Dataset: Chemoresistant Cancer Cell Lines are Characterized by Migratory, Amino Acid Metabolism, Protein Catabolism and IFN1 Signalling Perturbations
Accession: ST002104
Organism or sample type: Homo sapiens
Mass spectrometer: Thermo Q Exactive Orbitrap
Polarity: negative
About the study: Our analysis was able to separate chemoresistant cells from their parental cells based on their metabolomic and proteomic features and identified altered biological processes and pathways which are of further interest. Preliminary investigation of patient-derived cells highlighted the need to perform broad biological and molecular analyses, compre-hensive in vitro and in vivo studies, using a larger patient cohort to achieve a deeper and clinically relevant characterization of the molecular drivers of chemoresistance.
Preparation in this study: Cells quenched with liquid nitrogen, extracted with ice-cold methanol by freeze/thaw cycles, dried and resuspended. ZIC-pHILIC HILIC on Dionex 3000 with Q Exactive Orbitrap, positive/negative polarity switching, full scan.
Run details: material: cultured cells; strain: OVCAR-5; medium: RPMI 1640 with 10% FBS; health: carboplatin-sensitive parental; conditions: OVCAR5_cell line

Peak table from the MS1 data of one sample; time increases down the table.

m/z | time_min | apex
217.029 | 14.96 | 2.6e6
313.984 | 14.96 | 2.1e6
227.983 | 14.96 | 1.8e6
341.903 | 14.96 | 1.5e6
389.909 | 14.96 | 1.3e6
261.963 | 14.96 | 1.2e6
437.914 | 14.96 | 1.2e6
495.874 | 14.96 | 7.6e5
507.825 | 14.96 | 7.2e5
333.948 | 14.96 | 7.1e5
383.893 | 14.96 | 6.6e5
357.974 | 14.96 | 6.1e5
487.860 | 14.96 | 5.5e5
600.641 | 14.96 | 5.3e5
719.752 | 14.96 | 4.8e5
419.948 | 14.98 | 1.4e6
323.937 | 14.98 | 1.0e6
449.864 | 14.98 | 9.3e5
454.345 | 14.98 | 8.7e5
152.059 | 14.98 | 7.9e5
102.056 | 14.98 | 7.7e5
381.896 | 14.98 | 7.5e5
489.302 | 14.98 | 7.1e5
97.973 | 14.98 | 7.0e5
431.899 | 14.98 | 7.0e5
638.635 | 14.98 | 6.9e5
267.976 | 14.98 | 6.6e5
419.763 | 14.98 | 6.2e5
292.827 | 14.98 | 6.1e5
436.318 | 14.98 | 5.8e5
130.051 | 14.98 | 5.8e5
238.864 | 14.98 | 5.8e5
565.784 | 14.98 | 5.3e5
448.742 | 14.98 | 5.2e5
439.913 | 14.98 | 5.1e5
430.342 | 14.98 | 4.7e5
336.840 | 14.99 | 2.4e6
176.910 | 14.99 | 1.9e6
331.950 | 14.99 | 1.9e6
371.943 | 14.99 | 1.0e6
471.745 | 14.99 | 8.7e5
548.641 | 14.99 | 6.3e5
196.870 | 14.99 | 6.3e5
477.907 | 14.99 | 5.8e5
338.836 | 14.99 | 5.7e5
713.473 | 14.99 | 5.3e5
489.857 | 14.99 | 5.0e5
610.694 | 14.99 | 4.8e5
366.752 | 14.99 | 3.7e5
136.914 | 15.01 | 2.5e6
485.920 | 15.01 | 1.0e6
374.764 | 15.01 | 9.6e5
231.999 | 15.01 | 7.0e5
483.324 | 15.01 | 6.8e5
488.307 | 15.01 | 6.7e5
543.879 | 15.01 | 6.2e5
356.823 | 15.01 | 5.5e5
523.725 | 15.01 | 5.4e5
472.716 | 15.02 | 1.2e6
146.983 | 15.02 | 8.9e5
524.721 | 15.02 | 7.7e5
476.713 | 15.02 | 6.6e5
330.753 | 15.02 | 5.5e5
590.687 | 15.02 | 5.0e5
252.845 | 15.02 | 4.7e5
398.840 | 15.04 | 1.3e6
536.692 | 15.04 | 1.1e6
580.676 | 15.04 | 1.1e6
451.750 | 15.04 | 9.9e5
490.682 | 15.04 | 8.0e5
450.751 | 15.04 | 7.0e5
376.762 | 15.04 | 7.0e5
624.690 | 15.04 | 6.6e5
399.766 | 15.04 | 5.8e5
656.601 | 15.04 | 5.2e5
255.233 | 15.04 | 4.9e5
453.718 | 15.04 | 4.4e5
152.877 | 15.04 | 4.2e5
540.685 | 15.06 | 1.7e6
584.696 | 15.06 | 1.4e6
358.795 | 15.06 | 1.3e6
518.724 | 15.06 | 1.0e6
628.683 | 15.06 | 1.0e6
503.733 | 15.06 | 9.6e5
542.682 | 15.06 | 8.3e5
534.670 | 15.06 | 7.2e5
686.643 | 15.06 | 6.4e5
463.764 | 15.06 | 6.2e5
434.720 | 15.06 | 5.8e5
424.740 | 15.06 | 4.3e5
478.732 | 15.07 | 1.9e6
520.721 | 15.07 | 1.9e6
383.809 | 15.07 | 1.8e6
178.907 | 15.07 | 1.5e6
466.768 | 15.07 | 1.4e6
474.713 | 15.07 | 1.3e6
447.772 | 15.07 | 1.2e6
690.660 | 15.07 | 1.0e6
672.695 | 15.07 | 9.3e5
494.748 | 15.07 | 9.0e5
320.800 | 15.07 | 8.3e5
398.767 | 15.07 | 6.9e5
192.988 | 15.07 | 6.4e5
426.765 | 15.07 | 6.2e5
391.794 | 15.07 | 5.5e5
493.746 | 15.07 | 4.5e5
630.685 | 15.07 | 4.1e5
305.859 | 15.07 | 4.1e5
392.793 | 15.09 | 1.5e6
674.692 | 15.09 | 1.0e6
582.675 | 15.09 | 6.2e5
360.806 | 15.09 | 5.8e5
188.948 | 15.09 | 5.3e5
171.006 | 15.10 | 2.5e6
588.690 | 15.10 | 1.4e6
495.748 | 15.10 | 1.2e6
474.753 | 15.10 | 1.1e6
692.657 | 15.10 | 9.7e5
382.811 | 15.10 | 8.2e5
497.756 | 15.10 | 8.1e5
676.689 | 15.10 | 6.5e5
522.719 | 15.12 | 1.7e6
636.696 | 15.12 | 1.1e6
444.775 | 15.12 | 1.1e6
359.807 | 15.12 | 1.0e6
488.771 | 15.12 | 9.1e5
481.728 | 15.12 | 7.6e5
157.960 | 15.12 | 6.9e5
134.881 | 15.12 | 6.0e5
633.700 | 15.12 | 6.0e5
284.872 | 15.12 | 6.0e5
525.727 | 15.12 | 5.5e5
116.951 | 15.12 | 5.2e5
248.851 | 15.12 | 4.7e5
98.963 | 15.12 | 4.5e5
472.745 | 15.12 | 4.5e5
553.703 | 15.12 | 4.1e5
702.610 | 15.12 | 4.1e5
540.747 | 15.12 | 4.0e5
92.068 | 15.12 | 3.8e5
414.758 | 15.13 | 2.1e6
482.725 | 15.13 | 2.1e6
446.772 | 15.13 | 1.9e6
412.761 | 15.13 | 1.4e6
504.730 | 15.13 | 8.7e5
470.719 | 15.13 | 8.6e5
443.765 | 15.13 | 7.9e5
581.717 | 15.13 | 7.8e5
547.727 | 15.13 | 7.8e5
372.768 | 15.13 | 7.8e5
441.768 | 15.13 | 7.5e5
533.711 | 15.13 | 7.4e5
534.774 | 15.13 | 5.9e5
453.747 | 15.13 | 3.8e5
530.731 | 15.15 | 1.7e6
570.724 | 15.15 | 1.5e6
412.789 | 15.15 | 1.4e6
293.985 | 15.15 | 7.0e5
418.764 | 15.15 | 6.5e5
190.870 | 15.15 | 4.3e5
642.656 | 15.15 | 4.1e5
586.692 | 15.16 | 2.1e6
475.752 | 15.16 | 1.6e6
566.729 | 15.16 | 1.6e6
490.772 | 15.16 | 1.2e6
527.736 | 15.16 | 1.0e6
519.751 | 15.16 | 8.5e5
476.751 | 15.16 | 8.5e5
788.667 | 15.16 | 7.0e5
411.791 | 15.16 | 6.4e5
390.784 | 15.16 | 6.4e5
552.735 | 15.16 | 6.1e5
167.960 | 15.16 | 6.1e5
117.968 | 15.16 | 5.8e5
457.788 | 15.16 | 5.0e5
486.767 | 15.16 | 4.8e5
347.927 | 15.16 | 4.3e5
210.028 | 15.18 | 2.5e6
232.010 | 15.18 | 2.0e6
437.790 | 15.18 | 1.9e6
498.760 | 15.18 | 1.6e6
458.790 | 15.18 | 1.3e6
644.652 | 15.18 | 9.0e5
267.987 | 15.18 | 6.6e5
369.788 | 15.18 | 6.5e5
442.821 | 15.18 | 4.6e5
272.003 | 15.19 | 1.1e6
628.055 | 15.19 | 1.0e6
302.533 | 15.19 | 9.4e5
606.074 | 15.19 | 9.3e5
262.842 | 15.19 | 8.4e5
132.872 | 15.19 | 8.2e5
511.769 | 15.19 | 7.9e5
545.764 | 15.19 | 5.5e5
132.849 | 15.19 | 4.6e5
132.878 | 15.19 | 4.6e5
134.847 | 15.19 | 4.5e5
388.815 | 15.21 | 1.3e6
289.969 | 15.21 | 9.0e5
500.754 | 15.21 | 7.0e5
